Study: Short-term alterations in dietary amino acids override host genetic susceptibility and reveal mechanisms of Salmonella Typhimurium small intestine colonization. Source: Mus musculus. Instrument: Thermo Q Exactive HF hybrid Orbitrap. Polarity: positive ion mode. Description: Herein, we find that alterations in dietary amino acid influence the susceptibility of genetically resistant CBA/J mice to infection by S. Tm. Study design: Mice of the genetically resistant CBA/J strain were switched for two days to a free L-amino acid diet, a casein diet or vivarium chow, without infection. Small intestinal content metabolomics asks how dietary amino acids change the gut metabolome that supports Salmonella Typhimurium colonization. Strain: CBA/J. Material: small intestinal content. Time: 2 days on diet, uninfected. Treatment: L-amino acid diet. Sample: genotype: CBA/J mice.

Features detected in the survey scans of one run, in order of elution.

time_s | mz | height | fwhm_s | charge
540 | 473.2832 | 5.1e5 | 5 | -
540 | 453.2092 | 2.0e6 | 6 | 2
540 | 361.2081 | 1.8e6 | 5 | 1
540 | 976.4481 | 1.3e6 | 5 | 1
540 | 468.5253 | 7.6e5 | 5 | -
540 | 475.2875 | 7.1e5 | 5 | -
540 | 620.8759 | 6.9e5 | 5 | 2
540 | 410.7248 | 1.3e6 | 5 | 2
540 | 598.3294 | 9.0e5 | 4 | 3
540 | 403.2300 | 5.5e5 | 9 | 1
540 | 602.3707 | 5.3e5 | 5 | 1
541 | 290.0846 | 6.4e5 | 16 | -
541 | 601.3668 | 2.0e6 | 5 | -
541 | 202.0711 | 1.1e6 | 26 | -
541 | 423.7319 | 7.7e5 | 5 | 2
541 | 242.6421 | 7.3e5 | 6 | -
541 | 424.6984 | 6.6e5 | 4 | 2
541 | 733.3744 | 6.4e5 | 4 | 3
541 | 444.2817 | 2.8e6 | 10 | -
541 | 459.2926 | 8.4e5 | 7 | 1
541 | 489.3031 | 7.8e5 | 6 | -
541 | 341.2184 | 6.4e5 | 9 | -
541 | 917.2501 | 6.2e5 | 4 | -
541 | 905.4111 | 5.4e5 | 5 | -
542 | 262.1034 | 5.5e5 | 5 | -
542 | 361.2444 | 1.7e6 | 4 | 1
542 | 234.1085 | 1.0e6 | 4 | -
542 | 193.0821 | 9.9e5 | 4 | -
542 | 345.2246 | 1.8e6 | 5 | -
542 | 356.1928 | 5.2e5 | 4 | -
543 | 190.0823 | 6.3e5 | 5 | -
543 | 422.2398 | 6.0e5 | 4 | 1
543 | 403.2553 | 5.5e5 | 6 | 1
543 | 232.0816 | 1.1e6 | 21 | -
544 | 440.1763 | 2.4e6 | 13 | -
544 | 365.1853 | 1.0e6 | 4 | 1
544 | 900.4404 | 2.3e6 | 5 | -
544 | 900.1898 | 2.1e6 | 4 | 2
544 | 508.2864 | 1.4e6 | 4 | 2
544 | 332.0951 | 1.3e6 | 14 | 1
